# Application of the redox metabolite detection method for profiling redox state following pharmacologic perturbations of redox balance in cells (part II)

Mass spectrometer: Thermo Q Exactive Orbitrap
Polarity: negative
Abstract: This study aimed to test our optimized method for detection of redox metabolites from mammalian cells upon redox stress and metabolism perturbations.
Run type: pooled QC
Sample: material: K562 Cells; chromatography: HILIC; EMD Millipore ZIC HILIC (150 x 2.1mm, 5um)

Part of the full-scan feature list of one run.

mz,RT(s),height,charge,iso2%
370.946,443,2.1e5,1,11
394.077,443,2.0e5,-,-
332.076,443,2.0e5,-,-
180.059,443,1.9e5,-,-
180.058,443,1.4e5,-,-
350.078,443,1.3e5,-,-
360.105,443,1.3e5,-,-
392.061,443,1.2e5,-,-
344.987,443,1.0e5,-,-
421.117,443,1.0e5,-,-
320.076,443,9.5e4,-,-
118.015,443,7.8e4,-,-
342.095,443,7.4e4,-,-
119.050,443,7.0e4,-,-
574.002,443,7.0e4,1,-
789.239,443,6.3e4,-,-
376.047,443,5.8e4,-,-
351.075,445,6.2e5,1,4
354.084,446,8.7e5,1,3
99.009,446,8.4e5,1,-
372.095,446,6.6e5,-,-
112.988,446,4.5e5,-,-
168.078,446,4.4e5,1,-
229.959,446,3.7e5,-,-
186.087,446,3.1e5,-,-
586.180,446,3.1e5,1,-
391.155,446,2.9e5,1,54
163.040,446,2.4e5,-,-
185.969,446,1.9e5,-,-
399.098,446,1.7e5,1,-
215.020,446,1.3e5,-,-
311.116,446,1.2e5,-,-
181.064,446,1.1e5,-,-
292.083,446,1.0e5,-,-
332.136,446,9.6e4,1,-
371.110,446,9.0e4,-,-
608.162,446,8.1e4,1,-
155.000,446,7.4e4,-,-
124.988,446,6.5e4,-,-
421.080,446,6.2e4,-,-
389.143,446,5.9e4,-,-
361.141,446,5.8e4,-,-
217.083,446,5.8e4,-,-
317.975,446,5.7e4,-,-
371.135,447,5.7e4,-,-
190.094,448,1.1e6,-,-
265.074,448,7.4e5,1,-
171.030,448,4.6e5,-,-
204.088,448,3.9e5,-,-
305.033,448,2.0e5,-,-
264.077,448,1.7e5,1,37
169.098,448,1.7e5,-,-
189.077,448,1.5e5,-,-
253.002,448,1.4e5,-,-
355.053,448,1.2e5,-,-
236.024,448,9.4e4,-,-
112.052,448,9.3e4,-,-
293.052,448,9.0e4,-,-
594.212,448,8.9e4,-,-
217.036,448,7.9e4,-,-
189.091,448,7.5e4,-,-
174.041,448,7.4e4,-,-
201.041,448,6.3e4,-,-
302.065,448,5.9e4,-,-
219.032,450,6.1e5,-,-
158.003,450,1.3e5,-,-
300.040,450,9.9e4,-,-
250.145,450,8.9e4,-,-
309.101,450,7.6e4,-,-
112.012,450,6.6e4,-,-
212.076,450,6.2e4,-,-
288.918,450,5.9e4,-,-
122.025,450,5.9e4,-,-
374.997,451,1.0e5,1,-
297.047,452,6.2e5,1,-
341.073,452,2.4e5,1,-
212.024,452,2.0e5,-,-
279.036,452,1.9e5,-,-
393.093,452,8.8e4,-,-
177.041,452,7.1e4,-,-
308.013,452,6.1e4,-,-
112.988,456,4.7e5,-,-
222.044,456,6.1e4,-,-
188.940,456,6.0e4,-,-
166.054,459,9.0e5,-,-
323.063,459,1.5e5,1,-
156.943,459,7.2e4,-,-
105.046,459,6.2e4,-,-
341.173,459,5.9e4,-,-
222.099,461,3.1e5,-,-
168.082,461,1.4e5,-,-
283.069,461,1.1e5,-,-
354.068,461,5.8e4,-,-
149.097,461,5.8e4,-,-
112.988,463,4.6e5,-,-
259.005,465,5.4e5,1,4
233.031,465,1.4e5,-,-
396.971,466,6.6e4,-,-
397.964,466,6.4e4,-,-
87.009,467,1.0e6,-,-
85.030,467,9.2e5,-,-
257.031,467,1.5e5,-,-
227.079,467,7.5e4,-,-
263.041,467,6.2e4,-,-
808.124,469,7.4e5,1,-
254.698,469,4.1e5,3,-
404.058,469,2.3e5,2,-
401.058,469,2.3e5,-,-
458.903,469,1.9e5,-,-
242.052,469,1.4e5,-,-
371.084,469,1.3e5,-,-
353.157,469,1.1e5,1,-
417.189,469,1.1e5,-,-
293.069,469,1.0e5,-,-
196.029,469,8.8e4,-,-
259.046,469,8.4e4,-,-
378.073,469,8.3e4,-,-
159.067,469,8.3e4,-,-
137.987,469,8.2e4,-,-
303.036,469,7.9e4,-,-
308.099,469,6.3e4,-,-
158.987,469,6.2e4,-,-
375.056,469,5.8e4,-,-
403.556,471,9.8e5,1,-
383.115,471,2.1e5,-,-
364.053,471,1.8e5,-,-
347.110,471,6.7e4,-,-
101.024,472,1.0e6,-,-
173.093,472,1.0e6,1,-
383.048,472,8.4e5,1,-
366.110,472,8.0e5,-,-
215.033,472,5.5e5,1,31
153.017,472,4.0e5,-,-
379.070,472,3.2e5,1,-
88.004,472,3.0e5,-,-
162.041,472,2.4e5,-,-
132.030,472,2.2e5,-,-
76.970,472,1.9e5,-,-
253.093,472,1.8e5,-,-
460.901,472,1.1e5,1,-
125.024,472,1.1e5,-,-
360.131,472,9.4e4,-,-
830.105,472,9.3e4,-,-
284.039,472,9.0e4,-,-
283.030,472,8.5e4,-,-
324.058,472,8.4e4,-,-
401.124,472,7.0e4,-,-
277.033,472,6.9e4,-,-
414.547,472,6.3e4,-,-
246.000,472,6.3e4,-,-
201.077,472,5.8e4,-,-
370.100,473,2.4e5,-,-
130.015,474,9.6e5,-,-
161.046,474,4.8e5,-,-
143.035,474,4.6e5,-,-
353.073,474,4.0e5,1,-
382.064,474,2.6e5,1,-
131.035,474,2.3e5,-,-
72.993,474,1.1e5,-,-
196.075,474,9.9e4,-,-
207.034,474,9.2e4,-,-
176.028,474,7.6e4,-,-
386.035,474,6.9e4,-,-
88.988,474,6.2e4,-,-
99.009,476,6.7e5,-,-
135.035,476,1.7e5,-,-
95.014,476,1.6e5,-,-
403.062,476,1.2e5,-,-
287.039,476,8.1e4,-,-
394.081,476,8.0e4,-,-
326.073,476,7.2e4,1,-
315.094,477,8.3e5,1,3
344.103,477,1.7e5,-,-
356.067,477,6.5e4,-,-
290.088,478,6.3e5,1,-
102.056,478,4.0e5,-,-
135.025,478,2.6e5,-,-
243.062,478,1.3e5,-,-
200.068,478,1.3e5,-,-
235.171,478,1.2e5,-,-
395.995,478,1.1e5,-,-
151.997,478,1.0e5,-,-
135.023,478,9.6e4,-,-
146.082,478,7.3e4,-,-
171.078,478,7.1e4,-,-
114.020,478,6.3e4,-,-
338.056,478,6.3e4,-,-
172.977,478,5.7e4,-,-
111.020,480,7.9e5,-,-
164.039,480,5.8e5,-,-
322.083,480,4.5e5,-,-
345.068,480,3.6e5,1,-
293.050,480,1.1e5,-,-
213.002,480,9.1e4,-,-
357.048,480,9.0e4,1,-
331.029,480,6.8e4,-,-
325.041,481,9.0e4,-,-
349.015,481,8.1e4,1,-
365.993,482,7.8e5,1,3
133.014,482,1.7e5,-,-
173.082,482,1.7e5,-,-
343.089,482,1.4e5,-,-
380.047,482,8.3e4,-,-
376.051,482,7.2e4,-,-
303.059,484,1.5e5,1,-
201.052,485,1.3e5,-,-
377.035,485,1.0e5,-,-
341.038,485,6.4e4,-,-
373.063,487,4.0e5,-,-
351.075,487,3.7e5,-,-
374.013,487,3.2e5,1,-
245.115,487,2.3e5,-,-
357.033,487,2.2e5,1,-
455.081,487,1.9e5,1,-
337.042,487,1.8e5,1,-
168.018,487,1.3e5,-,-
350.078,487,9.7e4,-,-
227.104,487,9.6e4,-,-
195.051,487,9.2e4,-,-
363.021,487,7.4e4,-,-
339.057,488,7.6e4,-,-
353.036,489,3.3e5,1,-
377.060,489,3.1e5,1,-
90.971,489,1.9e5,-,-
264.161,489,1.4e5,-,-
374.059,489,1.0e5,-,-
333.069,489,1.0e5,-,-
528.984,489,9.6e4,-,-
315.034,489,6.6e4,-,-
378.966,489,6.2e4,-,-
94.993,489,6.1e4,-,-
357.057,490,8.1e4,-,-
257.042,490,6.2e4,-,-
91.022,491,9.1e5,-,-
211.002,491,5.9e5,-,-
352.094,491,3.5e5,-,-
349.040,491,3.5e5,1,-
203.054,491,2.3e5,-,-
321.046,491,1.9e5,-,-
405.008,491,1.6e5,1,-
524.988,491,1.6e5,1,-
295.885,491,1.4e5,-,-
134.047,491,8.4e4,-,-
504.009,491,8.0e4,-,-
371.137,491,7.9e4,-,-
413.072,491,6.5e4,-,-
382.089,491,6.0e4,-,-
337.059,492,1.0e5,-,-
335.043,493,9.0e5,1,-
306.052,493,6.7e5,-,-
341.019,493,5.6e5,1,-
563.043,493,3.7e5,1,-
309.064,493,2.7e5,-,-
334.047,493,2.2e5,-,-
355.106,493,1.8e5,-,-
163.032,493,1.8e5,-,-
363.038,493,1.7e5,-,-
391.001,493,1.5e5,-,-
205.160,493,1.1e5,-,-
223.029,493,1.0e5,-,-
585.025,493,8.9e4,-,-
190.008,493,7.7e4,-,-
396.096,493,7.1e4,-,-
359.066,493,6.6e4,-,-
362.042,493,6.4e4,-,-
278.057,494,8.5e5,1,33
313.024,494,4.4e5,1,-
481.024,494,3.1e5,1,16
503.006,494,2.9e5,-,-
418.996,494,1.1e5,-,-
369.050,494,8.2e4,-,-
324.099,495,5.0e5,-,-
317.007,495,4.8e5,-,-
529.000,495,3.4e5,1,45
197.995,495,3.0e5,-,-
369.014,495,2.6e5,-,-
694.926,495,1.5e5,1,-
317.109,495,1.4e5,-,-
341.055,495,1.3e5,-,-
623.727,495,1.1e5,-,-
151.040,495,1.0e5,-,-
317.021,495,9.9e4,-,-
345.105,495,9.7e4,-,-
446.991,495,9.6e4,-,-
475.011,495,8.0e4,-,-
372.949,495,8.0e4,-,-
416.917,495,7.9e4,-,-
222.765,495,7.6e4,-,-
244.011,495,7.4e4,-,-
505.087,495,7.3e4,-,-
629.171,495,6.9e4,-,-
334.058,495,6.6e4,-,-
308.068,495,6.3e4,-,-
343.034,495,6.1e4,-,-
271.960,495,5.8e4,-,-
333.019,497,8.6e4,-,-
295.013,497,6.5e4,-,-
329.063,497,6.1e4,-,-
678.958,498,9.0e5,1,16
123.999,498,7.4e5,-,-
74.007,498,6.4e5,-,-
154.963,498,6.1e5,-,-
138.968,498,5.8e5,-,-
75.009,498,4.2e5,-,-
197.996,498,4.2e5,-,-
317.016,498,2.4e5,-,-
126.968,498,2.2e5,-,-
528.079,498,2.2e5,-,-
260.998,498,2.1e5,-,-
70.556,498,2.1e5,-,-
463.013,498,2.0e5,1,-
340.969,498,1.9e5,-,-
320.983,498,1.6e5,-,-
117.997,498,1.6e5,-,-
110.991,498,1.5e5,-,-
125.007,498,1.4e5,-,-
186.957,498,1.3e5,-,-
353.054,498,1.0e5,-,-
72.999,498,8.6e4,-,-
712.966,498,8.6e4,-,-
461.014,498,8.5e4,-,-
107.991,498,7.6e4,-,-
354.068,498,7.0e4,-,-
220.147,498,6.1e4,-,-
639.000,499,3.0e5,1,28
672.941,499,2.5e5,1,14
108.004,500,5.2e5,-,-
198.986,500,3.9e5,-,-
70.557,500,3.2e5,-,-
151.994,500,2.5e5,-,-
262.996,500,2.2e5,-,-
226.001,500,2.1e5,-,-
140.984,500,1.7e5,-,-
414.969,500,1.6e5,-,-
79.249,500,1.6e5,-,-
996.954,500,1.6e5,-,-
114.476,500,1.1e5,-,-
447.018,500,9.8e4,-,-
507.056,500,9.4e4,-,-
399.096,500,8.3e4,-,-
371.067,500,7.7e4,-,-
220.049,500,6.8e4,-,-
517.001,500,6.2e4,-,-
298.048,500,5.8e4,-,-
330.040,500,5.7e4,-,-
252.935,501,5.7e4,-,-
509.018,502,7.0e5,1,4
317.011,502,6.8e5,-,-
80.917,502,5.2e5,-,-
547.976,502,3.4e5,1,17
491.008,502,2.2e5,1,-
316.966,502,1.8e5,-,-
197.975,502,1.8e5,-,-
465.029,502,1.2e5,-,-
527.029,502,1.2e5,-,-
380.986,502,1.0e5,-,-
350.054,502,7.8e4,-,-
254.933,502,7.4e4,-,-
397.008,502,7.4e4,-,-
332.056,502,7.3e4,-,-
399.042,502,6.9e4,-,-
312.994,502,6.7e4,-,-
682.964,502,6.7e4,-,-
252.055,502,6.5e4,-,-
381.085,503,2.8e5,1,-
379.016,503,1.0e5,-,-
115.004,504,8.8e5,-,-
381.032,504,4.1e5,1,-
199.805,504,3.1e5,-,-
398.916,504,2.8e5,1,-
396.918,504,2.3e5,-,-
132.868,504,2.1e5,-,-
281.052,504,1.7e5,-,-
380.089,504,1.3e5,-,-
422.004,504,1.3e5,-,-
390.915,504,9.4e4,-,-
354.948,504,9.1e4,-,-
288.993,504,8.4e4,-,-
497.018,504,8.0e4,-,-
269.962,504,6.7e4,-,-
391.034,504,5.9e4,-,-
419.988,504,5.7e4,-,-
319.031,505,1.8e5,-,-
357.068,505,1.4e5,-,-
245.126,505,1.3e5,-,-
157.037,506,9.1e5,-,-
337.042,506,4.5e5,1,-
78.919,506,4.0e5,-,-
546.959,506,3.6e5,-,-
309.047,506,3.6e5,-,-
396.932,506,3.5e5,-,-
224.941,506,2.0e5,-,-
226.939,506,2.0e5,-,-
462.005,506,1.8e5,-,-
273.947,506,1.4e5,-,-
290.955,506,1.4e5,-,-
384.051,506,1.4e5,-,-
382.064,506,1.1e5,-,-
288.957,506,1.0e5,-,-
357.057,506,1.0e5,-,-
